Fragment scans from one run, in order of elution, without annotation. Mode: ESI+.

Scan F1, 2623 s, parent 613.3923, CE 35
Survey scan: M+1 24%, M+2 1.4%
[199.0104:5] [233.1820:3] [312.1964:5] [330.2498:100] [331.3572:13] [429.2856:8] [482.2859:3] [595.3466:10] [596.3376:4]

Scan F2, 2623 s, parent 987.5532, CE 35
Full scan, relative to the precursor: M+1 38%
[591.4109:10] [608.3771:32] [609.3960:9] [775.4592:100] [776.4391:27] [799.4427:13] [868.5120:11] [898.4777:22] [899.6050:6] [969.5482:7]

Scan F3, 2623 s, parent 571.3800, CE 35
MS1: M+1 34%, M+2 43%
[213.0105:12] [228.0736:25] [242.2018:16] [243.1224:11] [260.1344:35] [295.1110:14] [359.1700:70] [440.2037:100] [536.2538:12] [553.3842:38]

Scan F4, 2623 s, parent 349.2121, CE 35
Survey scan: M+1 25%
[156.1212:100] [303.1716:4] [331.1518:8]

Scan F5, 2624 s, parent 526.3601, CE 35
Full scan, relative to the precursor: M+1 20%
[215.0968:100] [216.1660:31] [281.1797:11] [312.2067:7] [328.2058:45] [329.2022:39] [362.1747:6] [409.3566:5] [412.3161:7] [509.3553:10]

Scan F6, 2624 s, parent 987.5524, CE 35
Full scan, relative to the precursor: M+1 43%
[563.2984:12] [591.3511:17] [608.4250:49] [609.4709:12] [775.4353:100] [776.4501:31] [799.4438:14] [868.4827:15] [898.4724:25] [899.5016:9]

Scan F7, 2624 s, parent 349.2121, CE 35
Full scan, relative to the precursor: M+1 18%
[156.0303:100] [303.2371:6] [331.2458:9]

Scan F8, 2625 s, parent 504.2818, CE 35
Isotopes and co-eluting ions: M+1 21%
[263.0139:5] [286.2492:100] [292.3122:17] [300.1710:4] [373.1213:5] [441.2075:4] [458.3506:4] [468.3360:4] [486.2616:25] [487.2054:8]

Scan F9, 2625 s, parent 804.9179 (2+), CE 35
[640.5994:22] [647.5923:8] [683.1708:12] [696.8065:29] [697.4325:50] [1222.6998:10] [1223.6870:7] [1392.7736:90] [1393.7792:100] [1394.8068:23]

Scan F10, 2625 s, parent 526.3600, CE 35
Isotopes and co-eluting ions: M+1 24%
[215.0979:100] [216.1844:32] [281.1241:13] [312.1999:6] [328.2293:48] [329.3666:24] [409.3066:10] [508.4118:7] [509.4448:12] [518.0151:7]

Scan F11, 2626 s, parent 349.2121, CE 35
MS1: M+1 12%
[156.0882:100] [303.2503:5] [331.2678:7]

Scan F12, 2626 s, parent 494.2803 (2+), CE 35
[283.1994:17] [328.0822:36] [329.1543:47] [363.2336:18] [380.1294:36] [475.4520:41] [476.4081:60] [485.3267:100] [486.0305:17] [608.4210:17]

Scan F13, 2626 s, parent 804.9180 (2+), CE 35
[640.2565:10] [640.8664:14] [647.7275:10] [683.1771:8] [696.8563:27] [697.4744:46] [1223.7275:8] [1392.8129:72] [1393.7560:100] [1394.7554:26]

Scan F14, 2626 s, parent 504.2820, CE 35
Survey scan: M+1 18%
[262.9608:5] [286.2435:100] [292.2577:17] [300.1461:6] [441.0625:5] [458.4697:5] [482.1933:5] [486.3382:23] [487.3626:5] [495.8449:4]

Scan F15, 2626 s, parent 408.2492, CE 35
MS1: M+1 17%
[149.9645:7] [235.8151:8] [243.0233:6] [248.2952:24] [277.1643:100] [327.6685:25] [362.3393:7] [370.2504:6] [371.3064:7] [399.9891:9]

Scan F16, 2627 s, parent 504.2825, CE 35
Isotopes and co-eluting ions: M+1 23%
[204.9855:6] [286.2544:100] [316.0312:6] [336.2781:6] [421.0088:7] [458.4672:5] [485.7570:5] [486.3598:18] [487.3789:5] [495.5162:11]

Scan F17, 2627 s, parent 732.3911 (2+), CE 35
[431.2983:9] [482.1995:15] [500.2660:7] [595.3922:17] [613.3210:36] [632.4206:9] [714.3263:9] [851.4647:100] [964.4720:19] [1067.4952:7]

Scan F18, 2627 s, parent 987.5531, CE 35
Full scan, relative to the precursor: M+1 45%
[591.4034:22] [592.4017:24] [608.3804:44] [609.3824:82] [775.4081:27] [776.4330:100] [777.5634:18] [818.4407:17] [869.4910:33] [899.4243:32]

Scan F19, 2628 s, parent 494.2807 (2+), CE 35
[266.1360:24] [283.1489:18] [329.0439:54] [380.1656:19] [381.2108:25] [458.2812:22] [476.2921:100] [478.3067:20] [481.1142:22] [485.2832:52]

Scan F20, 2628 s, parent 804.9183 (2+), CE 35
[564.2221:8] [640.6859:23] [675.4485:9] [683.3289:12] [688.2775:7] [697.1268:55] [1294.6515:7] [1392.7242:55] [1393.7583:100] [1394.8307:10]

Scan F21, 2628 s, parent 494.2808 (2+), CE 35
[328.1156:37] [329.1582:21] [380.1784:46] [449.9893:25] [475.3258:41] [476.2909:62] [485.3649:100] [608.3867:42] [700.4415:23] [799.5459:23]

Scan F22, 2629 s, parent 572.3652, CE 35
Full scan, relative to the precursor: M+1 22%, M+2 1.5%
[212.9948:11] [229.0185:18] [243.1803:10] [261.1013:11] [312.1067:20] [360.1681:47] [441.2042:100] [442.1738:21] [554.3022:37] [555.3134:13]

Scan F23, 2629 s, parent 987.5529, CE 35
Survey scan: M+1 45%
[564.3777:17] [591.4022:30] [592.3939:32] [608.4174:59] [609.4342:91] [775.5802:37] [776.4767:100] [869.5077:35] [899.4154:35] [970.5271:17]

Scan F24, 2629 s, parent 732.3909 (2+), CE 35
[431.2683:8] [482.2587:11] [500.1921:9] [562.4040:8] [595.2454:18] [601.4805:8] [613.3084:41] [851.4764:100] [964.6133:17] [1067.5073:9]

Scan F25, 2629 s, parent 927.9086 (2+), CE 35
[578.4965:21] [728.0712:21] [797.5711:23] [836.7015:26] [883.5546:32] [909.6719:100] [910.6036:48] [987.1585:36] [1004.5806:36] [1379.5280:27]

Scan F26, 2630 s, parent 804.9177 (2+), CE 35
[542.7147:35] [564.2172:42] [620.4048:48] [639.2450:57] [689.3885:34] [747.1435:32] [772.5259:58] [786.3804:78] [842.4457:33] [1392.6610:100]

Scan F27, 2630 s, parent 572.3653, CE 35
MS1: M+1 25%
[229.0381:19] [243.0572:12] [261.1964:12] [312.1465:20] [360.1755:48] [413.2502:13] [441.1979:100] [442.2090:22] [554.2811:39] [555.3867:11]

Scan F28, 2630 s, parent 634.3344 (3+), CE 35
[559.0334:100] [582.5920:16] [591.5732:53] [681.0218:17] [720.4052:89] [721.4526:22] [785.4929:48] [786.5775:13] [812.6821:19] [836.7484:37]

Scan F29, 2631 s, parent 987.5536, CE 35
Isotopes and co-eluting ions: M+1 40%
[591.5234:28] [592.4176:27] [608.4200:63] [609.4360:100] [610.5238:20] [775.5074:23] [776.4816:100] [777.4873:40] [869.5189:38] [899.5242:29]

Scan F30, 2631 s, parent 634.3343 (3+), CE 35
[360.8209:16] [559.0098:100] [591.3979:29] [720.4307:91] [721.4384:14] [785.4742:47] [812.6569:24] [833.4998:13] [836.6260:32] [1864.8035:15]

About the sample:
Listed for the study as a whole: food metagenome, blank sample
Mass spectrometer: LTQ-FT (Thermo Fisher Scientific)
Run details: food: Natto; organism: food metagenome
Project: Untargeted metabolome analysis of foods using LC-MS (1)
